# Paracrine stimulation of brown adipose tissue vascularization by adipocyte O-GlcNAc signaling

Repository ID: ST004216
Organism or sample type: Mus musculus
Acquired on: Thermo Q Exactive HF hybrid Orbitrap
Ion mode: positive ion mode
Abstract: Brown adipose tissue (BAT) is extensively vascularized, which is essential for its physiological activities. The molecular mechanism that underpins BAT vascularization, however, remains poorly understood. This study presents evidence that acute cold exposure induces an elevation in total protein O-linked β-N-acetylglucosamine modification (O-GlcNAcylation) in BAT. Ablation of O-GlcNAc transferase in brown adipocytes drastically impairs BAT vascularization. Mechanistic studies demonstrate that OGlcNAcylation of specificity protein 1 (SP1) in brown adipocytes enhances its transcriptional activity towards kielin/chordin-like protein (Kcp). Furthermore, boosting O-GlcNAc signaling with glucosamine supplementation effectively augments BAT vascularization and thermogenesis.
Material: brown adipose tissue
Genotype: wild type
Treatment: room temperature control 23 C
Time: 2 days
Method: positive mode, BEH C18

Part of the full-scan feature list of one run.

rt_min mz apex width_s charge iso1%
9.45 141.9588 6.1e6 15 1 4
9.46 242.2479 5.1e6 3 1 17
9.47 87.0805 3.6e7 5 - -
9.47 546.3562 2.2e7 2 1 30
9.48 522.3560 3.0e7 2 1 27
9.50 496.3401 2.6e8 3 1 26
9.50 518.3223 2.7e7 3 1 26
9.50 267.6470 1.0e7 3 2 26
9.50 991.6728 9.1e6 2 1 53
9.50 515.3139 6.2e6 3 2 61
9.50 276.6524 5.8e6 3 2 32
9.50 480.3090 5.5e6 3 1 27
9.53 280.2632 6.4e8 6 1 20
9.53 263.2369 3.4e7 6 1 18
9.53 454.2930 3.1e7 3 1 22
9.53 559.5197 2.8e7 3 1 39
9.53 245.2264 5.4e6 6 1 25
9.54 302.2452 2.0e8 3 1 19
9.54 70.0649 5.1e6 6 - -
9.55 87.0805 3.8e7 2 - -
9.55 75.0442 1.1e7 9 - -
9.55 268.2634 8.4e6 2 1 16
9.56 73.0649 2.7e7 8 - -
9.57 280.6546 1.3e7 3 2 30
9.57 288.6407 9.9e6 3 2 32
9.58 522.3558 1.7e8 3 1 29
9.58 303.2317 1.4e7 3 1 21
9.58 325.2136 8.0e6 3 1 22
9.58 320.2583 6.0e6 3 1 23
9.59 480.3087 5.0e7 3 1 26
9.59 87.0805 3.8e7 2 - -
9.59 544.3381 3.2e7 4 1 29
9.59 355.2841 1.2e7 3 1 22
9.59 372.3107 1.2e7 2 1 22
9.60 377.2660 2.8e7 3 1 22
9.61 279.2317 4.7e7 3 1 20
9.61 301.2136 2.0e7 3 1 19
9.61 333.1510 1.2e7 3 1 18
9.61 296.2583 8.8e6 3 1 18
9.61 317.1786 8.2e6 3 1 19
9.63 323.1956 5.7e6 3 1 19
9.65 278.2454 1.1e8 3 - -
9.65 87.0806 4.2e7 7 1 7
9.65 73.0649 2.9e7 9 1 5
9.65 75.0442 1.3e7 13 - -
9.65 101.0962 1.1e7 10 - -
9.65 480.3452 7.7e6 3 1 24
9.65 533.5026 6.2e6 2 1 34
9.66 256.2634 2.9e8 3 1 18
9.66 511.5204 8.3e6 2 1 33
9.67 438.2981 2.2e7 3 1 25
9.68 353.2661 5.7e7 2 - -
9.68 313.2736 1.4e7 2 1 20
9.68 331.2842 1.2e7 2 1 21
9.69 309.1510 8.3e6 3 1 15
9.69 150.1127 7.6e6 3 - -
9.69 293.1788 7.3e6 3 1 19
9.70 255.2320 8.4e6 3 1 16
9.72 304.2609 5.5e8 4 1 20
9.72 585.5336 3.8e7 3 1 38
9.72 320.2349 9.1e6 6 1 20
9.72 327.3369 7.6e6 6 1 18
9.73 282.2789 1.4e9 5 1 20
9.73 563.5514 2.6e8 3 1 42
9.73 265.2527 1.3e7 4 1 18
9.73 464.3140 8.7e6 3 1 21
9.73 70.5690 8.3e6 5 - -
9.73 288.2870 6.1e6 4 1 14
9.74 329.2475 6.0e7 2 1 26
9.74 346.2740 3.5e7 3 1 25
9.74 351.2294 3.4e7 3 1 23
9.75 353.2660 1.3e8 3 1 20
9.75 524.3719 1.5e7 3 1 24
9.75 634.5381 6.0e6 3 1 54
9.75 331.2841 4.1e7 3 1 21
9.75 348.3107 1.5e7 3 1 21
9.75 313.2735 1.4e7 3 1 22
9.75 70.5685 1.1e7 4 - -
9.76 87.0805 4.0e7 2 - -
9.76 322.2738 9.2e6 3 1 19
9.76 343.1942 5.0e6 3 - -
9.77 305.2474 5.2e7 3 1 22
9.77 73.0649 2.6e7 5 - -
9.77 327.2292 2.2e7 3 1 22
9.77 359.1666 5.3e6 3 1 21
9.78 308.2793 9.8e6 2 1 20
9.79 87.0806 4.6e7 7 - -
9.79 101.0962 1.2e7 6 - -
9.79 134.1177 5.2e6 24 - -
9.80 335.1667 1.9e7 4 1 20
9.80 256.2635 1.5e7 4 1 18
9.80 319.1942 1.1e7 4 1 20
9.80 150.1126 9.2e6 4 - -
9.80 599.4352 7.0e6 3 1 41
9.80 334.1697 5.7e6 4 1 16
9.80 325.2111 5.0e6 2 1 22
9.81 379.2817 1.1e8 3 1 23
9.81 281.2475 4.0e7 3 1 19
9.81 357.2998 2.3e7 2 1 22
9.81 374.3264 2.2e7 2 1 22
9.81 303.2293 1.7e7 3 1 19
9.81 263.2369 1.4e7 3 1 18
9.81 339.2891 6.6e6 3 1 21
9.81 298.2740 6.1e6 3 1 19
9.82 228.1959 6.6e7 2 1 14
9.82 87.0806 4.5e7 4 - -
9.82 101.0962 1.2e7 7 - -
9.82 242.2116 7.1e6 3 1 15
9.83 524.3717 1.2e8 3 1 29
9.83 546.3538 9.4e7 3 1 29
9.83 73.0649 2.8e7 2 1 5
9.83 408.3084 1.6e7 3 1 23
9.84 353.2449 1.2e7 3 1 25
9.84 348.2896 1.1e7 3 1 24
9.84 331.2631 8.8e6 2 1 25
9.85 87.0805 4.7e7 5 - -
9.85 73.0649 2.9e7 3 - -
9.85 482.3245 8.1e6 3 1 24
9.86 433.2851 6.8e6 3 1 27
9.87 87.0806 4.5e7 2 - -
9.88 73.0649 2.9e7 2 - -
9.88 229.1411 1.4e7 7 - -
9.88 101.0963 1.3e7 3 - -
9.89 228.1959 3.2e7 3 1 14
9.89 244.1908 7.2e6 3 1 13
9.89 141.9588 5.6e6 10 1 3
9.91 75.0442 1.2e7 3 - -
9.91 307.2631 1.0e7 2 1 21
9.93 87.0806 4.7e7 2 - -
9.93 116.9860 6.4e6 10 1 2
9.94 84.9598 6.6e6 10 - -
9.95 87.0805 4.8e7 3 - -
9.95 73.0649 2.9e7 5 1 5
9.97 305.2643 5.2e6 6 1 10
9.97 295.1943 5.1e6 3 1 18
9.97 284.2946 1.2e8 3 1 20
9.97 306.2765 8.0e7 3 1 19
9.98 73.0649 2.9e7 3 - -
9.98 207.1593 5.0e6 11 - -
10.01 321.2099 1.0e7 4 1 21
10.01 150.1127 9.8e6 95 1 7
10.01 337.1823 9.2e6 4 1 19
10.01 355.2606 6.9e6 2 1 22
10.01 134.1177 5.8e6 42 1 8
10.01 258.2428 5.5e6 8 1 18
10.02 310.3102 2.2e8 3 1 22
10.02 332.2922 1.5e8 3 1 22
10.02 283.2631 8.9e6 3 1 20
10.03 73.0649 2.6e7 3 - -
10.03 323.2580 1.3e7 3 1 23
10.04 381.2973 2.1e8 2 1 24
10.04 359.3155 4.2e7 3 1 22
10.04 376.3422 2.6e7 3 1 22
10.04 101.0962 1.4e7 5 - -
10.04 341.3049 1.1e7 3 1 21
10.04 207.1593 5.3e6 39 1 11
10.04 397.2714 5.0e6 2 1 23
10.05 87.0806 5.0e7 6 - -
10.05 73.0649 3.1e7 2 - -
10.06 116.9860 7.4e6 3 - -
10.07 87.0806 4.8e7 2 - -
10.07 75.0442 1.2e7 2 - -
10.07 73.0649 2.9e7 5 - -
10.07 101.0962 1.4e7 3 - -
10.08 75.0441 1.2e7 2 - -
10.12 87.0805 4.8e7 2 - -
10.13 101.0962 1.3e7 5 - -
10.13 84.9598 8.9e6 7 - -
10.15 87.0805 5.0e7 6 1 0
10.17 116.9861 9.7e6 7 - -
10.20 87.0805 5.2e7 5 - -
10.23 73.0649 3.1e7 8 - -
10.23 101.0962 1.4e7 7 - -
10.23 84.9598 1.1e7 4 - -
10.24 312.3260 9.3e6 3 1 22
10.27 87.0806 4.8e7 2 - -
10.27 73.0649 2.8e7 2 - -
10.30 87.0806 5.1e7 3 - -
10.31 338.3416 1.1e8 3 1 25
10.31 360.3235 6.1e7 3 1 24
10.32 229.1412 1.8e7 37 - -
10.32 75.0442 1.3e7 16 - -
10.33 87.0806 5.0e7 2 - -
10.33 73.0649 3.1e7 3 1 5
10.33 101.0963 1.4e7 4 1 7
10.33 84.9598 1.1e7 4 - -
10.34 87.0805 5.4e7 8 - -
10.39 73.0649 3.0e7 3 - -
10.40 84.9598 1.2e7 9 - -
10.40 141.9588 7.0e6 89 - -
10.44 73.0649 3.0e7 2 - -
10.44 116.9861 1.2e7 17 - -
10.45 101.0962 1.4e7 7 - -
10.46 87.0805 5.3e7 3 1 6
10.48 87.0806 4.9e7 2 1 7
10.49 73.0649 2.5e7 3 - -
10.50 87.0806 5.3e7 2 - -
10.53 87.0806 5.0e7 2 - -
10.55 73.0649 3.2e7 7 - -
10.55 101.0962 1.4e7 6 - -
